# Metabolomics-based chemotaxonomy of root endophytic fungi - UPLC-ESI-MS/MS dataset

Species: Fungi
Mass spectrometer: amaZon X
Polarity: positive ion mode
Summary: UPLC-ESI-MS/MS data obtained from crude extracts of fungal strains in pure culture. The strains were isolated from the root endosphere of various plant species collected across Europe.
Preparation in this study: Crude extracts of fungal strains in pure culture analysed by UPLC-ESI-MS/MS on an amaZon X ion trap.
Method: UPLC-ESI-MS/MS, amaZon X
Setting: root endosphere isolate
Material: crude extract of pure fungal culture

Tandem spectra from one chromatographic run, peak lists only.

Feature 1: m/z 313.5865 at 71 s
Mass	rel. int.
109.115	18
123.135	39
125.092	18
164.991	22
165.183	17
172.190	20
206.966	19
227.901	19
239.178	23
240.951	18
252.143	18
254.018	29
257.262	100
270.991	31
278.022	33
286.953	51
295.022	41
310.772	17

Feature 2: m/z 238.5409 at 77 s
Mass	rel. int.
118.080	19
131.094	17
165.027	54
166.023	8
171.116	7
173.055	64
177.043	45
190.811	7
192.063	7
193.050	8
195.023	87
196.035	7
206.048	100
207.094	29
208.050	6
219.027	74
219.964	10
221.043	15

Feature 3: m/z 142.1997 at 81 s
Mass	rel. int.
113.043	11
114.021	82
123.085	99
123.992	100
131.865	45

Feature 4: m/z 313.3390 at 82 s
Mass	rel. int.
109.113	58
123.135	48
127.081	33
159.145	23
165.138	31
178.026	24
197.053	21
198.081	26
217.053	33
248.914	63
257.252	100
276.730	24
281.985	24
287.022	31
291.053	41
296.268	23
297.746	20
297.997	21

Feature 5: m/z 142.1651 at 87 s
Mass	rel. int.
123.990	100
132.017	21

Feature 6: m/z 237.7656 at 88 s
Mass	rel. int.
107.959	9
118.117	16
137.022	6
155.116	10
161.059	9
164.147	5
165.103	25
173.150	9
177.031	38
190.938	11
192.990	6
195.062	42
196.004	33
206.028	100
207.109	37
217.983	28
219.048	57
235.916	19

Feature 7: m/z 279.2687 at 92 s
Mass	rel. int.
137.147	30
148.050	26
149.015	21
180.026	39
195.214	25
200.981	56
217.134	22
219.015	100
219.979	89
224.742	27
237.937	46
244.147	21
245.183	45
248.088	20
259.241	19
260.067	46
260.813	19
266.178	24

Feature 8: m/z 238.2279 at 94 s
Mass	rel. int.
111.147	2
118.055	5
123.137	3
159.085	4
161.999	5
173.043	4
177.132	3
191.984	5
192.187	3
195.084	17
196.012	3
206.038	100
207.057	14
211.053	3
219.170	22
220.219	4
221.210	6
232.791	7

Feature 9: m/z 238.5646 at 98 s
Mass	rel. int.
118.019	18
133.102	6
159.082	3
174.098	4
178.024	4
190.115	5
191.146	2
192.007	11
202.084	3
206.031	100
207.018	11
207.772	4
208.990	3
214.026	4
219.098	39
220.050	4
220.979	3
222.232	9

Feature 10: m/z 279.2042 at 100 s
Mass	rel. int.
149.117	24
163.084	20
164.071	19
167.106	20
170.084	15
179.106	17
179.999	37
218.991	100
235.123	47
235.861	29
237.991	18
238.897	20
245.264	23
252.803	26
254.029	17
258.117	16
259.883	36
261.141	25

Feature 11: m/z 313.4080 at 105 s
Mass	rel. int.
111.080	65
125.043	27
137.147	22
165.076	30
173.212	22
214.967	24
221.187	39
225.124	25
235.022	36
248.982	42
253.178	22
257.214	100
281.897	20
282.898	52
286.989	44
293.894	35
296.023	28
308.774	24

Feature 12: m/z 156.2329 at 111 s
Mass	rel. int.
113.938	4
115.084	86
124.063	100
128.052	30
138.053	84
